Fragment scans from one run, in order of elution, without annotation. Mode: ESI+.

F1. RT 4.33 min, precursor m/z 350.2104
```
* 86.0973 : 270
* 93.0707 : 21
* 120.0820 : 999
* 132.1025 : 22
* 157.1354 : 108
* 185.1305 : 55
* 191.1198 : 315
* 219.1147 : 165
* 279.1734 : 29
```

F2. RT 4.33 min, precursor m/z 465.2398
```
* 70.0659 : 65
* 84.0452 : 108
* 86.0973 : 999
* 102.0560 : 108
* 120.0821 : 357
* 141.0672 : 115
* 159.0779 : 108
* 187.0730 : 176
* 279.1726 : 239
* 300.1585 : 100
```

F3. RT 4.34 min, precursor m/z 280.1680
```
* 120.0815 : 45
* 147.0928 : 109
* 149.0252 : 69
* 150.0280 : 90
* 189.1037 : 60
* 191.0837 : 257
* 202.0527 : 60
* 217.0995 : 297
* 235.1098 : 999
* 245.1413 : 108
```

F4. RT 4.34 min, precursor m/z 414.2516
```
* 107.0502 : 501
* 122.0977 : 938
* 123.1012 : 292
* 180.1030 : 217
* 181.1072 : 217
* 182.1201 : 999
* 183.1232 : 478
* 307.2047 : 427
* 308.2079 : 548
* 414.2510 : 404
```

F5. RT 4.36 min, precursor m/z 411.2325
```
* 107.0503 : 245
* 108.0819 : 118
* 120.0820 : 51
* 138.0928 : 509
* 168.1037 : 131
* 180.1038 : 999
* 214.1241 : 29
* 274.1465 : 409
* 305.1888 : 67
* 411.2322 : 63
```

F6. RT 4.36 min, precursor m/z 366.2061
```
* 60.0452 : 234
* 86.0973 : 721
* 87.0562 : 205
* 120.0820 : 505
* 128.1083 : 96
* 166.0882 : 148
* 173.1303 : 999
* 201.1255 : 361
* 207.1154 : 289
* 235.1102 : 98
```

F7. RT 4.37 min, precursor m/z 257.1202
```
* 68.9977 : 30
* 81.0706 : 36
* 91.0551 : 67
* 95.0501 : 34
* 119.0869 : 58
* 121.0660 : 648
* 123.0453 : 173
* 147.0820 : 848
* 149.0613 : 999
* 257.1186 : 128
```

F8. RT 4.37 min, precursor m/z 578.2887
```
* 70.0659 : 846
* 86.0973 : 446
* 87.0564 : 49
* 116.0721 : 148
* 121.0298 : 127
* 190.0525 : 36
* 213.1256 : 999
* 253.0845 : 53
* 338.1742 : 45
* 366.1696 : 42
```

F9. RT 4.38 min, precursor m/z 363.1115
```
* 79.0550 : 103
* 107.0503 : 169
* 121.0661 : 95
* 135.0458 : 84
* 137.0612 : 109
* 149.0613 : 302
* 151.0406 : 999
* 167.0719 : 84
* 178.0640 : 222
* 196.0750 : 197
```

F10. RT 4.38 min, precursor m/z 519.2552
```
* 107.0504 : 148
* 123.0453 : 162
* 136.0773 : 140
* 138.0929 : 218
* 154.0879 : 128
* 254.1196 : 64
* 272.1306 : 999
* 288.1249 : 65
* 382.1682 : 262
* 519.2530 : 124
```

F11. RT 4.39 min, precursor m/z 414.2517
```
* 107.0502 : 492
* 120.0820 : 285
* 122.0977 : 903
* 180.1035 : 306
* 181.1073 : 394
* 182.1204 : 999
* 183.1233 : 500
* 307.2050 : 571
* 308.2075 : 666
* 414.2491 : 279
```

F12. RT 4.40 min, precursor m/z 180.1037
```
* 57.9172 : 52
* 74.0388 : 53
* 105.0342 : 55
* 120.0822 : 329
* 121.0899 : 264
* 180.1036 : 999
```

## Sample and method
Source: Mus musculus
Instrument: Q Exactive
Dataset: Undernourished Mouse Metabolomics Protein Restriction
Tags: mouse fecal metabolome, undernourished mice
